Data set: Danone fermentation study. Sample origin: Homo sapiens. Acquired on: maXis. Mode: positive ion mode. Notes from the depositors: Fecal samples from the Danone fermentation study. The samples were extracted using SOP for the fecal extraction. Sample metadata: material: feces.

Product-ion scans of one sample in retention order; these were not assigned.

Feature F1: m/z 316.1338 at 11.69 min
Ion m/z,relative abundance
105.0324,1120
149.0587,9999
150.0616,1056

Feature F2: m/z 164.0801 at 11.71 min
Ion m/z,relative abundance
77.0371,456
89.9380,768
95.0496,599
105.0337,9999
113.9637,432
131.0497,744
160.0237,480
164.0776,3143

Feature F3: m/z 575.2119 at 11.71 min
Ion m/z,relative abundance
97.9776,476
105.0304,680
149.0604,431
233.0799,1020
261.0779,499
261.1119,4421
262.1111,1565
265.1441,567
266.9352,612
283.0244,544
315.1135,748
317.1322,657
330.9941,907
337.1050,9999
338.0589,431
338.1104,1927
344.8899,431
352.9034,612
358.0766,590
358.4066,499
365.1350,7504
366.1452,1066
376.0543,408
380.9195,567
394.8502,680
410.7987,499
430.3659,521
432.7910,499
448.9283,771
453.9922,499
454.7559,476
455.0283,476
476.3726,544
486.8742,499
511.7762,408
518.0621,453

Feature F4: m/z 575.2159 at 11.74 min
Ion m/z,relative abundance
105.0371,903
150.0573,1180
224.0949,833
233.0781,1632
240.0686,729
244.1123,833
253.0208,1319
259.0904,937
261.0757,798
261.1076,6425
262.1111,1389
265.1378,729
268.8932,729
321.8137,937
325.1996,972
337.0589,1875
337.1065,9164
338.1073,5034
339.1077,1562
365.1359,9999
366.1352,2707
366.1935,1146
378.1332,972
388.7305,833
392.8720,729
397.0498,729
432.9168,868
434.8647,1007
439.9398,695
479.0891,695
479.7835,798
498.8716,798
519.3306,1111
524.3443,1007
536.0042,903
558.2993,1007

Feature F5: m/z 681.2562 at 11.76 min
Ion m/z,relative abundance
252.8275,486
337.1040,5644
338.1076,2071
365.1347,9999
366.1419,2272
604.6381,443
646.6219,443

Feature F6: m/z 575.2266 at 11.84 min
Ion m/z,relative abundance
233.0767,920
261.1118,2905
262.1056,476
314.8780,443
329.3545,525
337.1028,9999
338.1074,2331
365.1331,4992
366.1461,936
367.0445,525
440.0190,443
456.4392,493
469.0528,460
472.9138,493
479.0819,410
503.4175,443
528.7737,443
572.7731,460

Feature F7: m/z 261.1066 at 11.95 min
Ion m/z,relative abundance
89.0588,309
105.0307,346
148.9517,235
160.9869,284
168.9924,321
175.0057,284
180.9693,346
227.1643,247
236.9127,433
237.9480,235
239.9501,260
241.9071,334
244.8822,222
259.0851,198
261.1088,9999

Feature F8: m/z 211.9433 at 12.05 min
Ion m/z,relative abundance
105.0319,3166
149.0584,9999
150.0614,1094

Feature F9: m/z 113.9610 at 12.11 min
Ion m/z,relative abundance
90.9466,7817
91.9250,319
100.9421,2086
108.9539,796
113.9624,9999

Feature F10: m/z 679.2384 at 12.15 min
Ion m/z,relative abundance
337.1046,2226
338.1057,1170
365.1342,9999
366.1392,2088
563.5280,433

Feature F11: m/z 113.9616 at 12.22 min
Ion m/z,relative abundance
90.9462,4733
91.9500,496
100.9416,1011
108.9546,2429
113.9629,9999

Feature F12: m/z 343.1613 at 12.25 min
Ion m/z,relative abundance
105.0322,1523
163.0742,9999
164.0787,1565

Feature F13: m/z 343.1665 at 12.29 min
Ion m/z,relative abundance
105.0323,3181
163.0743,9999
164.0768,1704

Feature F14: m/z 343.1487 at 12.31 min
Ion m/z,relative abundance
105.0317,2729
106.0403,460
163.0752,9999
164.0784,1074
283.0223,448

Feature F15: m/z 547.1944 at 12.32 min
Ion m/z,relative abundance
233.0781,2092
337.1043,9999
338.1089,2304

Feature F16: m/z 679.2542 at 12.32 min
Ion m/z,relative abundance
337.1035,6655
338.1038,1932
365.0805,483
365.1364,9999
366.1377,3286
367.1372,749
542.1509,423
558.2623,616
565.9710,435

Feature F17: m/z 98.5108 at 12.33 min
Ion m/z,relative abundance
77.9976,1690
86.9834,1830
87.0040,9999
95.0112,2182
96.0088,3732

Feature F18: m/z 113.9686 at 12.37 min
Ion m/z,relative abundance
87.0418,461
90.9456,9999
97.9648,1189
100.9430,2790
107.9592,534
108.9539,1262

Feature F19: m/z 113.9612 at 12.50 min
Ion m/z,relative abundance
90.9462,9999
100.9416,1128
108.9572,2456
113.9629,9467

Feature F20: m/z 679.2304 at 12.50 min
Ion m/z,relative abundance
337.1055,4399
338.1025,1131
365.1344,9999
366.1392,1595

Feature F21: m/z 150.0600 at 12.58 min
Ion m/z,relative abundance
79.0177,470
95.0470,738
105.0323,9999
106.0345,1610
131.9197,443
150.0617,4869

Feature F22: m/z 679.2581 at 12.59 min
Ion m/z,relative abundance
337.1047,3711
338.1036,449
365.1363,9999
366.1421,1472
367.1371,416

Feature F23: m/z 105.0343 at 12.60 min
Ion m/z,relative abundance
77.0382,1899
78.0416,625
91.9582,800
95.0511,1500
105.0318,9999

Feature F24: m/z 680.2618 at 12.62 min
Ion m/z,relative abundance
337.0575,455
337.1021,3112
338.1072,660
339.1152,409
365.1358,9999
366.1413,3318

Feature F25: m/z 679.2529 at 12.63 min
Ion m/z,relative abundance
149.0587,412
337.1035,6479
338.1094,565
365.1362,9999
366.1421,2285

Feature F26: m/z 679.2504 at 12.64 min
Ion m/z,relative abundance
337.1027,5253
338.1083,1014
339.1119,565
365.0752,488
365.1357,9999
366.1397,2278

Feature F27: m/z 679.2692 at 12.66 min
Ion m/z,relative abundance
337.1036,3628
338.1079,1277
365.1355,9999
366.1359,2746
367.1379,542

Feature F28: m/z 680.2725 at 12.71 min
Ion m/z,relative abundance
243.0917,491
337.1050,3454
338.1062,1412
339.1073,437
365.1360,9999
366.1371,2180

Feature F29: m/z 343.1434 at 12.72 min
Ion m/z,relative abundance
105.0322,2499
163.0744,9999
164.0777,1213

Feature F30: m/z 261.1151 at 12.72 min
Ion m/z,relative abundance
112.9680,9448
132.9562,7221
164.9595,4724
196.9236,6113
209.1145,5000
212.9407,9999

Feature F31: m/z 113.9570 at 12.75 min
Ion m/z,relative abundance
90.9455,9999
100.9437,509
108.9543,1898

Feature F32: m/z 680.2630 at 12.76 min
Ion m/z,relative abundance
337.1018,6308
338.1104,1174
365.1355,9999
366.1394,3210
367.1398,431

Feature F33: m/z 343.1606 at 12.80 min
Ion m/z,relative abundance
105.0328,2231
149.0559,407
163.0746,9999
164.0779,1197
283.0247,471

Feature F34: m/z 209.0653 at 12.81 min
Ion m/z,relative abundance
95.0508,815
105.0320,4514
117.0890,690
133.1034,596
143.9954,627
149.0585,9999
150.0668,752
164.9178,690
166.0959,533
177.0509,659
186.9330,1034
187.0026,784
188.9228,1097
190.9287,627
191.0196,627
191.9371,721
197.0147,533
199.0105,533
207.1191,784

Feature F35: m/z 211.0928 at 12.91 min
Ion m/z,relative abundance
105.0322,4135
123.0424,492
149.0594,9999
150.0622,1166

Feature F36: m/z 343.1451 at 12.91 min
Ion m/z,relative abundance
105.0319,4167
149.0585,942
163.0745,9999
164.0758,2074

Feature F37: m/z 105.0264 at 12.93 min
Ion m/z,relative abundance
77.0395,5327
82.4779,2522
95.0493,9999

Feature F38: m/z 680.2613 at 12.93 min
Ion m/z,relative abundance
337.1051,4333
338.1089,1249
365.1379,9999
366.1378,2446

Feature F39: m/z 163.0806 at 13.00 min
Ion m/z,relative abundance
77.0360,972
100.9888,972
105.0322,9999
106.0356,2350
123.0427,846
131.0448,596
134.9775,690
139.9786,1034
145.0150,972

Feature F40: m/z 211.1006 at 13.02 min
Ion m/z,relative abundance
105.0322,2810
149.0595,9999
150.0607,2038
